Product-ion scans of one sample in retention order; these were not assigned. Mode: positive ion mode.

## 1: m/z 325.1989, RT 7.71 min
{"masses": [325.201, 265.259, 126.990, 109.102, 177.166, 271.229, 267.243, 248.226, 167.110, 155.193, 135.119, 247.244, 143.103, 95.091, 187.142, 227.199, 283.258, 139.120],
 "heights": [100, 15, 11, 10, 10, 10, 10, 10, 9, 9, 9, 9, 8, 8, 7, 6, 6, 6]}

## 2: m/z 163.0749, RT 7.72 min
{"masses": [163.078, 105.035],
 "heights": [100, 35]}

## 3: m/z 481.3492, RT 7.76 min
{"masses": [481.355, 97.106, 355.322, 227.121, 464.392, 171.061, 178.130, 465.323, 207.108, 463.375, 151.108, 97.076, 478.352, 289.175, 245.228, 180.983, 129.059, 239.221],
 "heights": [100, 7, 7, 6, 5, 5, 5, 5, 5, 5, 4, 4, 4, 4, 4, 4, 4, 3]}

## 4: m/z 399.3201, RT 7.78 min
{"masses": [382.309, 267.254, 97.065, 123.114, 321.205, 151.073, 383.322, 297.189, 177.161, 249.178, 397.413, 317.242, 333.791, 339.232, 265.254, 397.230, 337.354, 338.101],
 "heights": [100, 87, 62, 60, 60, 55, 52, 50, 45, 42, 41, 38, 37, 36, 35, 35, 31, 30]}

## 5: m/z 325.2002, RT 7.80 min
{"masses": [325.203, 283.266, 284.272, 105.891, 155.177, 195.144, 107.089, 97.094, 265.260, 237.161, 323.140, 237.140, 99.107, 97.041, 323.237, 139.119, 149.120, 238.190],
 "heights": [100, 44, 27, 22, 21, 20, 19, 18, 18, 17, 16, 16, 15, 14, 13, 12, 12, 11]}

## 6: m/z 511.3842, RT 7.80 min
{"masses": [187.141, 509.380, 467.349, 247.166, 203.178, 451.345, 452.365, 248.177, 509.324, 188.144, 508.415, 173.131, 189.112, 451.287, 468.393, 131.081, 249.183, 225.106],
 "heights": [100, 76, 64, 64, 49, 48, 46, 44, 41, 38, 31, 28, 28, 28, 28, 25, 23, 21]}

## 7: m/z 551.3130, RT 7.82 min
{"masses": [551.320, 549.393, 549.358, 549.287, 163.067, 495.243, 549.477, 475.304, 221.170, 431.129, 193.128, 451.270, 97.061, 223.179, 511.310, 414.278, 548.314, 238.123],
 "heights": [100, 13, 11, 11, 7, 7, 6, 6, 6, 6, 6, 6, 5, 5, 5, 5, 5, 5]}

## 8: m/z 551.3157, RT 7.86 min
{"masses": [551.318, 549.360, 145.105, 495.252, 549.403, 338.103, 548.358, 495.010, 291.088, 99.025, 549.284, 252.057, 265.110, 269.131, 347.203, 477.172, 272.160, 179.063],
 "heights": [100, 11, 7, 6, 5, 4, 4, 4, 4, 4, 4, 3, 3, 3, 3, 3, 3, 3]}

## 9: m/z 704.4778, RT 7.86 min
{"masses": [542.443, 540.465, 365.133, 541.461, 543.424, 337.104, 156.105, 702.517, 547.412, 140.067, 701.481, 522.458, 702.449, 522.421, 688.424, 138.085, 213.109, 351.248],
 "heights": [100, 89, 65, 41, 22, 21, 21, 18, 17, 15, 14, 13, 12, 12, 12, 11, 11, 11]}

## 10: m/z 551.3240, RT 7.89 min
{"masses": [549.384, 551.317, 549.325, 388.243, 537.356, 247.050, 514.393, 266.192, 406.289, 376.186, 334.218, 307.228, 491.383, 87.043, 199.128, 121.099, 549.205, 191.094],
 "heights": [100, 78, 63, 24, 23, 22, 21, 20, 20, 19, 19, 18, 18, 18, 18, 17, 16, 15]}

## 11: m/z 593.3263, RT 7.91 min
{"masses": [593.327, 591.403, 537.239, 101.054, 295.182, 232.985, 590.429, 159.084, 109.093, 295.219, 209.120, 297.253, 591.252, 365.137, 590.385, 101.073, 329.180, 357.329],
 "heights": [100, 27, 24, 18, 18, 17, 17, 17, 16, 16, 15, 15, 14, 13, 13, 12, 12, 12]}

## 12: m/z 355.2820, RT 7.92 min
{"masses": [331.297, 222.055, 353.075, 163.060, 317.311, 99.083, 332.296, 91.056, 353.337, 239.248, 353.288, 117.071, 113.134, 271.250, 331.225, 329.751, 135.972, 296.298],
 "heights": [100, 76, 75, 66, 65, 62, 62, 61, 58, 54, 52, 49, 48, 40, 38, 34, 33, 26]}

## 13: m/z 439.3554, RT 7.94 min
{"masses": [437.342, 421.353, 179.150, 219.175, 422.341, 437.288, 283.259, 420.198, 326.255, 340.254, 235.177, 111.114, 187.118, 269.201, 241.198, 235.146, 341.283, 211.145],
 "heights": [100, 64, 55, 50, 50, 48, 45, 44, 44, 44, 43, 42, 41, 40, 39, 36, 36, 35]}

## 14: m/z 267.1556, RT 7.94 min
{"masses": [267.153, 224.118, 167.135, 249.138],
 "heights": [100, 15, 13, 6]}

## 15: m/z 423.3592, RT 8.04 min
{"masses": [405.356, 180.987, 421.315, 95.076, 405.292, 293.114, 367.180, 207.172, 109.092, 252.163, 406.376, 286.234, 109.058, 247.211, 235.249, 404.364, 209.056, 260.158],
 "heights": [100, 64, 43, 33, 29, 28, 27, 23, 22, 22, 22, 21, 20, 19, 18, 18, 17, 16]}

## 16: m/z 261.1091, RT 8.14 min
{"masses": [149.133, 166.962, 191.412],
 "heights": [100, 30, 30]}

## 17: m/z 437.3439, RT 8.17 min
{"masses": [437.346, 121.100, 300.194, 382.276, 173.131, 97.067, 435.347, 155.103, 291.243, 294.291, 182.146, 225.147, 247.209, 420.331, 312.233, 161.129, 401.335, 400.336],
 "heights": [100, 33, 31, 28, 27, 25, 24, 23, 23, 21, 21, 20, 19, 19, 19, 18, 18, 17]}

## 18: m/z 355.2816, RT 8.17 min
{"masses": [353.256, 317.226, 331.293, 338.371, 222.046, 195.113, 265.188, 292.188],
 "heights": [100, 71, 64, 60, 57, 56, 50, 37]}

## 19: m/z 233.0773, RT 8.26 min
{"masses": [233.081, 158.154, 135.117],
 "heights": [100, 11, 4]}

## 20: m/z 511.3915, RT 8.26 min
{"masses": [189.112, 249.178, 508.360, 235.176, 207.101, 208.115, 82.067, 473.445, 125.097, 149.096, 308.162, 190.114, 227.132, 123.115, 327.208, 196.099, 494.390, 472.365],
 "heights": [100, 69, 55, 51, 49, 42, 41, 37, 36, 36, 36, 35, 34, 33, 33, 31, 31, 31]}

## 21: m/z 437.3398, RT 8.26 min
{"masses": [421.358, 215.165, 349.285, 403.355, 237.165, 107.088, 149.053, 395.300, 309.215, 203.185, 207.137, 242.212, 126.122, 320.278, 269.225, 299.276, 247.153, 435.374],
 "heights": [100, 99, 90, 89, 84, 83, 80, 80, 77, 74, 74, 74, 65, 65, 64, 61, 59, 59]}

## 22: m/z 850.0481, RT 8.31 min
{"masses": [808.005, 850.048, 847.590, 807.887, 276.117, 326.285, 542.411, 327.194, 273.149, 380.250, 405.332, 490.361, 540.406, 847.504, 308.226, 431.924, 651.491, 303.199],
 "heights": [100, 48, 39, 34, 26, 25, 22, 21, 20, 19, 19, 19, 19, 19, 18, 18, 18, 17]}

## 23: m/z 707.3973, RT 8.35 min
{"masses": [707.391, 175.130, 365.124, 704.466, 184.078, 233.176, 652.341, 705.461, 365.082, 187.118, 704.508, 651.299, 578.285, 118.096, 189.081, 274.266, 309.128, 465.315],
 "heights": [100, 21, 15, 11, 11, 10, 10, 10, 9, 9, 8, 8, 8, 7, 7, 7, 7, 7]}

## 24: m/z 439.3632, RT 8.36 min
{"masses": [193.123, 187.149, 177.172, 205.152, 437.333, 154.120, 421.360, 215.141, 281.215, 421.324, 119.091, 233.179, 250.228, 197.135, 110.091, 149.127, 255.177, 276.212],
 "heights": [100, 91, 75, 65, 59, 57, 55, 51, 49, 49, 46, 45, 45, 44, 44, 44, 44, 43]}

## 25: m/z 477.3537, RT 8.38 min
{"masses": [477.352, 437.347, 459.345, 191.061, 313.257, 455.362, 234.145, 163.159, 239.126, 440.365, 475.287, 437.248, 173.094, 461.384, 439.224, 196.185, 475.213, 340.299],
 "heights": [100, 6, 4, 4, 4, 4, 3, 3, 3, 3, 3, 3, 3, 3, 2, 2, 2, 2]}

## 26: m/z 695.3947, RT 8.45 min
{"masses": [695.401, 95.083, 693.522, 469.333, 307.187, 613.469, 141.122, 693.424, 278.261, 693.334, 235.028, 383.143, 183.151, 419.178, 427.348, 353.172, 375.213, 625.194],
 "heights": [100, 36, 29, 26, 25, 25, 24, 23, 22, 22, 21, 21, 21, 21, 21, 19, 19, 18]}

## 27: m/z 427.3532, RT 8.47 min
{"masses": [427.350, 97.066, 177.127, 191.175, 175.149, 409.357, 425.252, 186.111, 266.068, 425.357, 206.187, 149.093, 151.114, 425.322, 299.295, 198.126, 161.144, 175.110],
 "heights": [100, 12, 12, 12, 9, 9, 9, 8, 8, 8, 7, 7, 7, 7, 6, 6, 6, 6]}

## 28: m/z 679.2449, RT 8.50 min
{"masses": [184.073, 365.135, 337.101, 676.561, 677.476, 338.108, 366.140, 367.134, 267.099, 677.401, 149.088, 185.089, 676.437, 177.084, 676.474, 365.191, 250.241, 171.140],
 "heights": [100, 92, 47, 23, 16, 14, 13, 12, 11, 10, 10, 10, 9, 9, 9, 9, 9, 8]}

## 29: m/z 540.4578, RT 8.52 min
{"masses": [540.458, 282.281, 522.456, 174.116, 95.051, 111.070, 173.025, 299.286, 163.072, 525.413, 231.130, 523.418, 537.401, 98.098, 280.194, 507.341, 267.194, 538.238],
 "heights": [100, 24, 19, 12, 12, 11, 11, 10, 10, 10, 9, 9, 9, 9, 9, 9, 9, 8]}

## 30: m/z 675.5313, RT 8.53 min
{"masses": [184.073, 675.531, 365.133, 673.502, 185.076, 672.508, 337.106, 199.106, 673.441, 184.019, 487.329, 186.092, 181.133, 191.000, 206.147, 295.217, 366.178, 474.309],
 "heights": [100, 26, 24, 16, 13, 11, 9, 7, 7, 7, 6, 6, 5, 5, 5, 5, 5, 4]}

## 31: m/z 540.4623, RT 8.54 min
{"masses": [522.444, 138.093, 222.124, 261.100, 538.442, 151.109, 282.268, 175.123, 299.308, 178.129, 156.088, 177.129, 80.031, 311.192, 348.343, 496.271, 384.345, 156.105],
 "heights": [100, 82, 82, 82, 78, 76, 69, 67, 67, 66, 63, 63, 59, 57, 54, 54, 53, 51]}

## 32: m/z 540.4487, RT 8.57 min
{"masses": [540.451, 522.460, 174.122, 427.321, 519.405, 282.269, 525.384, 493.399, 523.442, 123.119, 444.484, 475.275, 537.345, 98.095, 209.088, 156.106, 538.457, 489.375],
 "heights": [100, 21, 20, 18, 17, 17, 16, 15, 15, 13, 12, 11, 11, 11, 11, 11, 10, 10]}

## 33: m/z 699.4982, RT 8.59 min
{"masses": [511.396, 397.224, 227.131, 681.504, 189.111, 415.229, 682.493, 416.240, 511.340, 415.194, 699.498, 696.542, 697.375, 697.470, 97.100, 398.224, 417.235, 150.098],
 "heights": [100, 100, 79, 42, 41, 40, 39, 28, 28, 27, 27, 22, 19, 15, 15, 15, 15, 14]}

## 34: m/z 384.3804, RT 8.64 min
{"masses": [384.381, 314.037, 366.297, 242.195, 367.339, 382.305, 259.248, 382.363, 366.329, 201.160, 151.124, 171.120, 289.193, 367.309, 206.199, 76.073],
 "heights": [100, 21, 20, 20, 18, 17, 16, 15, 13, 13, 12, 11, 11, 9, 8, 6]}

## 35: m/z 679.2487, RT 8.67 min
{"masses": [365.139, 337.105, 677.498, 184.069, 366.146, 185.075, 676.547, 184.041, 676.438, 367.153, 338.101, 399.305, 664.631, 366.114, 135.095, 191.065, 262.250, 335.174],
 "heights": [100, 83, 44, 29, 28, 26, 26, 19, 16, 15, 14, 14, 14, 13, 12, 12, 12, 11]}

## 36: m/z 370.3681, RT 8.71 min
{"masses": [370.364, 287.128, 193.195, 93.075, 100.080, 156.142, 368.391, 189.162, 299.069, 148.120, 317.321, 352.355, 114.093],
 "heights": [100, 12, 10, 9, 9, 9, 8, 8, 7, 6, 5, 5, 4]}

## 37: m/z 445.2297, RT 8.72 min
{"masses": [443.316, 443.358, 443.389, 157.095, 427.378, 169.164, 281.222, 353.299, 219.165, 411.369, 241.003, 260.083, 389.409, 183.127, 137.132, 367.248, 425.434, 237.246],
 "heights": [100, 78, 59, 55, 49, 42, 39, 38, 37, 37, 35, 34, 32, 31, 29, 28, 28, 26]}

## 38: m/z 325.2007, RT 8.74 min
{"masses": [325.203, 212.116, 166.060, 305.155, 223.134, 135.053, 199.124, 213.042, 305.219, 151.055, 227.191, 289.174],
 "heights": [100, 28, 27, 26, 23, 22, 20, 18, 18, 16, 15, 12]}

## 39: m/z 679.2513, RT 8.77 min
{"masses": [365.136, 337.102, 184.069, 366.139, 677.452, 338.101, 366.106, 676.484, 677.497, 308.290, 237.113, 657.537, 676.540, 154.088, 219.212, 271.229, 254.133, 367.136],
 "heights": [100, 34, 21, 11, 11, 11, 11, 9, 9, 7, 7, 6, 6, 6, 6, 6, 6, 6]}

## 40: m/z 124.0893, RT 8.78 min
{"masses": [124.087, 117.136],
 "heights": [100, 5]}

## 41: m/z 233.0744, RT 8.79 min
{"masses": [233.072, 97.093, 190.860, 155.205],
 "heights": [100, 16, 13, 5]}

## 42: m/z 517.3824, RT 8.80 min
{"masses": [517.384, 233.114, 234.125, 235.125, 515.407, 262.126, 500.300, 515.371, 233.048, 121.091, 223.041, 265.161, 185.153, 465.320, 515.319, 252.158, 235.731, 405.344],
 "heights": [100, 58, 14, 11, 5, 4, 4, 4, 3, 3, 3, 3, 3, 3, 3, 3, 2, 2]}

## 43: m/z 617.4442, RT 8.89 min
{"masses": [409.332, 159.120, 398.349, 410.335, 615.417, 615.359, 410.242, 365.130, 411.356, 186.080, 177.126, 172.119, 332.170, 331.188, 263.207, 207.091, 614.447, 292.190],
 "heights": [100, 93, 92, 88, 87, 86, 81, 79, 77, 70, 68, 66, 65, 61, 58, 57, 57, 53]}

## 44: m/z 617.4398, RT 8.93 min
{"masses": [617.440, 333.163, 615.428, 337.094, 320.224, 441.296, 247.126, 275.123, 118.089, 187.151, 135.073, 332.185, 117.062, 163.112, 307.169, 395.315, 614.396, 195.055],
 "heights": [100, 21, 18, 17, 16, 15, 14, 13, 13, 13, 13, 12, 12, 12, 11, 11, 11, 11]}

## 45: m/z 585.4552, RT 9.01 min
{"masses": [411.368, 412.364, 583.450, 583.401, 583.486, 107.072, 413.375, 298.254, 342.190, 411.203, 411.261, 174.094, 300.295, 413.322, 105.061, 266.290, 194.200, 217.103],
 "heights": [100, 32, 29, 25, 21, 16, 15, 11, 11, 9, 9, 8, 8, 8, 8, 8, 7, 7]}

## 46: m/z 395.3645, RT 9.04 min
{"masses": [195.125, 377.320, 337.099, 159.128, 247.237, 111.110, 151.099, 153.171, 185.122, 269.183, 133.100, 214.175, 256.181, 250.265, 323.258, 393.345, 131.080, 187.147],
 "heights": [100, 74, 73, 67, 65, 57, 51, 50, 48, 47, 46, 46, 45, 44, 43, 41, 40, 40]}

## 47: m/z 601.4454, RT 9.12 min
{"masses": [601.447, 317.171, 318.171, 599.477, 598.505, 155.076, 296.956, 157.124, 409.383, 171.059, 599.420, 585.508, 169.157, 319.157, 224.127, 240.156, 319.217, 339.165],
 "heights": [100, 84, 24, 17, 10, 9, 8, 8, 8, 7, 7, 7, 6, 6, 6, 6, 6, 6]}

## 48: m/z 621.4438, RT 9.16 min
{"masses": [621.440, 619.437, 363.308, 95.050, 320.323, 250.261, 604.535, 401.250, 475.987, 236.139, 195.098, 243.214, 185.154, 457.992, 325.256, 293.295, 289.934, 319.210],
 "heights": [100, 22, 5, 5, 5, 5, 5, 5, 4, 4, 4, 4, 4, 4, 4, 4, 4, 4]}

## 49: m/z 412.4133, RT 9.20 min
{"masses": [412.408, 97.102, 395.289, 355.381, 243.227, 243.183, 396.381, 354.366, 167.141, 351.341, 395.355, 273.250, 325.253, 237.136, 155.173, 410.325, 354.236, 266.105],
 "heights": [100, 28, 28, 25, 23, 22, 22, 21, 20, 18, 18, 16, 15, 13, 12, 10, 10, 9]}

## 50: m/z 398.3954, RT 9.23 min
{"masses": [398.398, 255.221, 396.354, 150.142, 223.093, 356.964, 380.405, 95.088, 146.104, 115.852, 137.136, 396.285, 256.217, 333.274, 338.284, 199.078, 310.303, 228.240],
 "heights": [100, 21, 21, 19, 19, 17, 17, 16, 15, 14, 14, 14, 14, 13, 13, 12, 12, 11]}

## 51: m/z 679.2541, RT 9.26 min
{"masses": [365.131, 337.102, 366.128, 338.108, 677.509, 677.469, 645.445, 676.476, 360.159, 663.475, 423.258, 277.152, 319.149, 367.142, 262.127, 109.046, 676.572, 101.898],
 "heights": [100, 57, 23, 23, 9, 6, 4, 4, 4, 4, 4, 4, 4, 4, 4, 4, 3, 3]}

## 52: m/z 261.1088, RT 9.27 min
{"masses": [261.108, 88.864, 154.712],
 "heights": [100, 5, 5]}

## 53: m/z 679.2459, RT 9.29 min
{"masses": [365.133, 337.107, 366.145, 338.110, 676.512, 677.452, 677.566, 367.145, 167.102, 298.192, 184.075, 189.129, 675.515, 676.405, 309.251, 163.080, 676.361, 365.905],
 "heights": [100, 33, 19, 10, 9, 8, 7, 6, 5, 5, 5, 5, 4, 4, 4, 4, 4, 4]}

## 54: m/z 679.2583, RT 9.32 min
{"masses": [365.133, 337.105, 366.139, 677.518, 338.119, 339.110, 338.095, 337.051, 184.082, 676.482, 367.138, 139.155, 675.543, 283.160, 365.021, 676.524, 243.110, 244.075],
 "heights": [100, 44, 15, 10, 10, 6, 6, 5, 5, 5, 4, 3, 3, 3, 3, 3, 2, 2]}

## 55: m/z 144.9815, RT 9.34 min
{"masses": [121.965, 144.981, 121.940, 85.065, 103.921, 103.942, 103.955],
 "heights": [100, 100, 21, 17, 12, 11, 10]}

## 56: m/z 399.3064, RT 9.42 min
{"masses": [399.310, 113.135, 397.296, 189.150, 397.354, 106.076, 381.330, 95.089, 163.066, 397.257, 175.143, 277.279, 355.148, 157.052],
 "heights": [100, 26, 22, 22, 21, 20, 18, 13, 12, 12, 9, 7, 6, 5]}

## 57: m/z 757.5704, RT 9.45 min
{"masses": [757.578, 227.198, 445.235, 755.589, 228.202, 323.254, 755.519, 701.482, 501.295, 411.357, 445.183, 175.084, 349.233, 232.144, 532.457, 175.054, 430.278, 412.303],
 "heights": [100, 21, 17, 10, 10, 10, 9, 8, 8, 7, 7, 6, 6, 6, 6, 5, 5, 5]}

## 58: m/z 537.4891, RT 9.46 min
{"masses": [537.486, 245.224, 518.510, 137.103, 262.253, 518.465, 169.122, 264.246, 135.119, 96.093, 181.156, 263.241, 123.029, 175.136, 91.048, 151.118, 282.252, 133.094],
 "heights": [100, 29, 18, 15, 12, 9, 8, 8, 8, 8, 7, 7, 7, 7, 6, 6, 6, 6]}

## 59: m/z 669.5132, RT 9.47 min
{"masses": [667.521, 667.474, 341.175, 365.122, 267.058, 407.396, 413.244, 402.203, 382.230, 666.517, 159.112, 228.129, 241.194, 280.159, 667.557, 666.600, 189.114, 599.461],
 "heights": [100, 93, 84, 84, 75, 75, 66, 61, 60, 60, 58, 58, 58, 58, 58, 57, 55, 54]}

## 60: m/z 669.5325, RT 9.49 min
{"masses": [669.525, 667.490, 323.265, 667.543, 411.329, 426.283, 386.241, 195.081, 228.048, 255.160, 300.251, 559.292, 287.298, 118.096, 215.169, 503.400, 666.594, 365.133],
 "heights": [100, 24, 19, 10, 8, 8, 8, 7, 7, 7, 7, 7, 7, 7, 7, 7, 7, 6]}

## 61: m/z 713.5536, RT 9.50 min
{"masses": [713.549, 711.586, 711.473, 252.267, 261.239, 710.598, 573.514, 710.671, 709.599, 235.124, 692.613, 407.248, 417.211, 395.387, 573.461, 205.165, 409.189, 445.362],
 "heights": [100, 12, 7, 6, 6, 6, 6, 6, 5, 5, 5, 5, 5, 5, 5, 4, 4, 4]}

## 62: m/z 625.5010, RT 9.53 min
{"masses": [625.496, 623.521, 588.521, 213.116, 225.168, 277.188, 623.031, 296.179, 411.352, 425.324, 265.151, 157.102, 281.122, 424.382, 183.102, 506.324, 623.572, 332.964],
 "heights": [100, 10, 10, 9, 9, 8, 8, 8, 8, 7, 7, 7, 7, 7, 6, 6, 6, 6]}

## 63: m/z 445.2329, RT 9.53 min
{"masses": [443.326, 111.121, 260.024, 315.086, 404.837, 179.064, 428.258, 442.347, 256.134, 259.041, 307.241, 443.361, 333.103, 389.063, 443.273, 383.316, 226.190],
 "heights": [100, 93, 89, 62, 61, 59, 55, 54, 53, 50, 47, 43, 39, 39, 39, 37, 25]}

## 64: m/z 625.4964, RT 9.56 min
{"masses": [625.499, 411.351, 317.147, 339.237, 117.098, 195.105, 588.381, 329.962, 423.359, 328.280, 93.048, 278.243, 612.451, 623.526, 177.079, 280.255, 320.264, 233.177],
 "heights": [100, 14, 11, 9, 9, 9, 8, 8, 7, 7, 6, 6, 6, 6, 6, 6, 6, 6]}

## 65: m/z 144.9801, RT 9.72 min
{"masses": [144.984, 121.963, 131.967, 121.930, 135.983],
 "heights": [100, 33, 21, 10, 9]}

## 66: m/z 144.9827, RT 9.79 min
{"masses": [144.986, 121.967, 103.944, 123.972],
 "heights": [100, 77, 12, 9]}

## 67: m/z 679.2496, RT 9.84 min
{"masses": [365.136, 337.105, 366.139, 338.105, 677.514, 367.144, 339.114, 455.307, 295.115, 367.027, 383.338, 201.008, 377.309, 677.561, 595.514, 271.197, 676.652],
 "heights": [100, 41, 27, 7, 6, 5, 4, 3, 3, 3, 3, 2, 2, 2, 2, 2, 2]}

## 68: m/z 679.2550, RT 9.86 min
{"masses": [365.138, 337.102, 366.140, 338.101, 337.038, 367.147, 677.549, 365.226, 289.313],
 "heights": [100, 40, 26, 10, 4, 4, 3, 2, 2]}

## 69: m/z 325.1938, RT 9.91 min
{"masses": [158.953, 323.157, 323.184, 122.980, 307.981, 250.095, 291.997, 306.090],
 "heights": [100, 52, 51, 49, 26, 18, 18, 18]}

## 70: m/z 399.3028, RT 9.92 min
{"masses": [397.289, 184.889, 169.986, 297.137, 397.371, 397.133, 340.084, 341.200, 285.803, 341.032, 380.313, 330.262],
 "heights": [100, 55, 49, 44, 44, 43, 35, 35, 33, 29, 20, 18]}

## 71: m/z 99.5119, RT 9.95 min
{"masses": [90.511, 87.706, 98.006],
 "heights": [100, 48, 18]}

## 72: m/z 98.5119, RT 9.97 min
{"masses": [87.005, 96.011, 90.932, 90.949],
 "heights": [100, 30, 28, 23]}

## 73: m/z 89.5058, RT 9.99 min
{"masses": [87.005, 88.001, 78.005, 81.938, 84.944],
 "heights": [100, 11, 5, 4, 3]}

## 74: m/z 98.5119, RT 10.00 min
{"masses": [87.004, 97.007, 88.001, 96.010, 90.948],
 "heights": [100, 28, 23, 21, 16]}

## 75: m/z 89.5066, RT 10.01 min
{"masses": [87.005, 77.996, 86.007, 87.039, 83.937],
 "heights": [100, 14, 7, 6, 4]}

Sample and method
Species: Homo sapiens
Acquired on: maXis
Clinical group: deceased
Method: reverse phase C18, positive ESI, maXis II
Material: skin swab
Extract: 80% methanol
Treatment: decomposition of donor body outdoors
Study: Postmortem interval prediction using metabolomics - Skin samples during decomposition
